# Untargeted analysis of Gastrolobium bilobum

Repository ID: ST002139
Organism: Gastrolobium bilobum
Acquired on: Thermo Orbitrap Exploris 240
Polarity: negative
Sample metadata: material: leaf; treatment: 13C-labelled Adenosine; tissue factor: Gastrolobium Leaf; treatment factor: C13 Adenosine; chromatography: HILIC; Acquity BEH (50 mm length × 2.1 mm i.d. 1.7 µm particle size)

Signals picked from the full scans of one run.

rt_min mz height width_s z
0.19 310.239 5.6e4 1 -
0.19 181.087 4.6e4 1 -
0.19 466.172 1.7e5 1 -
0.19 483.162 1.4e5 1 -
0.19 229.181 1.1e5 1 -
0.19 407.253 1.0e5 1 -
0.19 270.171 7.6e4 1 -
0.19 317.135 5.1e4 1 -
0.20 313.202 4.6e5 2 1
0.20 453.259 1.8e5 1 -
0.20 327.254 1.4e5 1 -
0.20 439.191 1.0e5 1 -
0.20 284.114 8.7e4 1 -
0.20 458.240 8.0e4 1 -
0.20 296.223 5.7e4 1 -
0.20 262.145 5.5e4 1 -
0.20 500.092 2.9e5 1 1
0.20 475.071 1.5e5 1 -
0.20 303.156 1.2e5 1 -
0.20 473.074 1.1e5 1 -
0.20 345.132 1.0e5 1 -
0.20 382.185 1.0e5 1 -
0.20 333.167 1.0e5 1 -
0.20 321.211 9.8e4 1 -
0.20 186.920 9.6e4 1 -
0.20 195.066 8.8e4 1 -
0.20 304.169 8.1e4 1 -
0.20 320.146 7.7e4 1 -
0.20 477.282 7.4e4 1 -
0.20 479.298 6.6e4 1 -
0.20 435.271 5.5e4 2 -
0.20 249.150 4.3e5 1 1
0.20 331.188 3.8e5 1 1
0.20 378.250 3.0e5 1 1
0.20 135.971 2.8e5 1 -
0.20 183.005 2.6e5 1 -
0.20 227.129 2.3e5 2 -
0.20 307.195 1.0e5 1 -
0.20 458.272 6.4e4 1 -
0.20 75.009 6.2e4 4 -
0.20 351.219 5.5e4 2 -
0.20 319.188 5.3e4 1 -
0.20 183.066 4.9e4 1 -
0.20 273.171 4.6e4 1 -
0.20 98.025 3.0e5 1 -
0.20 216.099 2.8e5 1 -
0.20 279.094 2.5e5 1 -
0.20 495.257 2.0e5 1 1
0.20 51.032 1.5e5 1 -
0.20 420.236 1.2e5 1 -
0.20 207.077 8.9e4 1 -
0.20 351.232 8.8e4 1 -
0.20 282.208 6.2e4 1 -
0.20 330.092 6.0e4 1 -
0.20 319.151 6.0e4 2 -
0.20 321.168 5.2e4 2 -
0.20 259.155 4.8e4 1 -
0.20 388.162 4.8e4 1 -
0.21 173.009 5.6e5 1 1
0.21 235.997 3.7e5 1 -
0.21 239.056 9.4e4 1 -
0.21 270.073 7.3e4 1 -
0.21 393.197 6.9e4 1 -
0.21 153.019 6.2e4 1 -
0.21 291.160 6.0e4 1 -
0.21 527.267 5.6e4 1 -
0.21 200.020 3.0e5 1 1
0.21 117.019 2.5e5 1 -
0.21 254.176 1.9e5 1 1
0.21 279.164 1.8e5 1 -
0.21 225.113 1.7e5 2 1
0.21 259.003 1.6e5 1 -
0.21 237.994 1.1e5 1 -
0.21 478.172 1.0e5 1 -
0.21 72.993 8.4e4 1 -
0.21 377.070 6.6e4 1 -
0.21 115.004 5.4e4 1 -
0.21 621.346 5.3e4 1 -
0.21 465.319 5.1e4 1 -
0.21 163.986 4.5e4 6 -
0.21 299.187 3.8e5 1 1
0.21 57.976 2.1e5 1 -
0.21 332.022 1.1e5 1 -
0.21 158.925 1.1e5 0 -
0.21 155.874 9.2e4 1 -
0.21 364.010 5.6e4 1 -
0.21 157.872 5.5e4 2 -
0.21 327.291 4.7e4 1 -
0.21 225.017 4.2e5 1 -
0.21 213.113 1.3e5 2 -
0.21 409.253 1.1e5 1 -
0.21 290.125 6.5e4 1 -
0.21 381.231 6.5e4 1 -
0.21 325.129 6.0e4 1 -
0.21 202.074 6.0e4 2 -
0.21 380.157 5.7e4 1 -
0.21 371.117 4.9e4 1 -
0.21 488.243 4.6e4 1 -
0.22 472.249 3.7e5 1 1
0.22 211.061 2.1e5 1 -
0.22 455.259 1.3e5 1 -
0.22 445.230 7.6e4 1 -
0.22 136.892 5.6e4 3 -
0.22 347.171 5.0e4 1 -
0.22 329.233 4.8e5 1 -
0.22 364.162 1.5e5 1 -
0.22 270.208 1.4e5 1 -
0.22 499.328 1.2e5 1 1
0.22 308.121 1.2e5 1 -
0.22 293.175 1.2e5 1 -
0.22 207.919 9.2e4 3 -
0.22 182.010 6.5e4 1 -
0.22 267.160 5.4e5 1 1
0.22 199.098 1.5e5 1 -
0.22 201.150 1.4e5 1 -
0.22 259.816 8.4e4 4 -
0.22 392.229 6.5e4 1 -
0.22 497.312 5.0e4 1 -
0.22 162.940 4.7e4 2 -
0.22 316.909 4.7e4 2 -
0.22 146.966 5.4e5 2 -
0.22 255.822 2.2e5 2 -
0.22 366.199 2.1e5 1 -
0.22 349.210 2.0e5 1 -
0.22 141.092 1.9e5 1 -
0.22 343.214 1.8e5 1 -
0.22 115.015 1.6e5 1 -
0.22 455.190 1.4e5 1 -
0.22 238.072 1.0e5 1 -
0.22 474.235 8.4e4 1 -
0.22 159.066 7.3e4 1 -
0.22 353.200 6.4e4 1 -
0.22 424.120 6.4e4 1 -
0.22 427.307 5.7e4 1 -
0.22 426.175 5.0e4 1 -
0.22 406.209 4.9e4 1 -
0.23 404.193 3.8e5 1 1
0.23 171.103 2.7e5 1 -
0.23 306.120 2.4e5 1 -
0.23 327.218 2.2e5 1 1
0.23 256.192 1.6e5 1 -
0.23 134.895 1.4e5 4 -
0.23 339.180 1.2e5 1 -
0.23 153.869 9.2e4 2 -
0.23 213.880 7.8e4 3 -
0.23 306.156 7.6e4 1 -
0.23 363.179 5.6e4 1 -
0.23 441.122 5.6e4 1 -
0.23 390.214 5.5e4 2 -
0.23 413.291 5.4e4 1 -
0.23 392.157 5.2e4 1 -
0.23 417.196 5.2e4 1 -
0.23 253.145 5.7e5 1 1
0.23 256.155 3.4e5 1 1
0.23 297.134 1.5e5 1 -
0.23 287.223 1.3e5 1 1
0.23 169.834 1.2e5 2 -
0.23 183.066 7.1e4 1 -
0.23 362.172 6.2e4 1 -
0.23 291.124 5.7e4 1 -
0.23 155.866 5.6e4 3 -
0.23 154.015 4.5e4 2 -
0.23 221.082 5.0e5 1 1
0.23 515.214 1.1e5 1 -
0.23 385.114 1.0e5 1 -
0.23 221.903 4.9e4 2 -
0.23 359.099 2.0e5 1 -
0.23 427.161 1.7e5 1 -
0.23 403.161 1.3e5 1 -
0.23 251.127 1.2e5 1 -
0.23 231.992 1.1e5 1 -
0.24 305.172 3.6e5 1 1
0.24 347.026 3.5e5 1 -
0.24 99.009 1.7e5 1 -
0.24 272.935 1.6e5 1 -
0.24 278.153 1.6e5 1 -
0.24 310.164 1.6e5 1 -
0.24 342.101 1.4e5 1 -
0.24 327.181 1.3e5 2 -
0.24 263.041 1.1e5 1 -
0.24 383.002 1.1e5 1 -
0.24 167.837 1.1e5 2 -
0.24 235.098 9.0e4 1 -
0.24 371.098 8.9e4 1 -
0.24 385.260 8.4e4 1 -
0.24 111.009 8.0e4 1 -
0.24 318.940 7.8e4 1 -
0.24 388.107 7.7e4 1 -
0.24 85.029 7.2e4 1 -
0.24 536.986 7.0e4 1 -
0.24 280.150 5.8e4 1 -
0.24 451.161 5.7e4 1 -
0.24 303.160 5.6e4 1 -
0.24 237.002 5.5e4 1 -
0.24 177.903 4.6e4 2 -
0.24 613.306 4.5e4 1 -
0.24 199.805 1.8e5 3 -
0.24 313.166 1.7e5 1 -
0.24 159.103 1.2e5 1 -
0.24 171.832 7.9e4 2 -
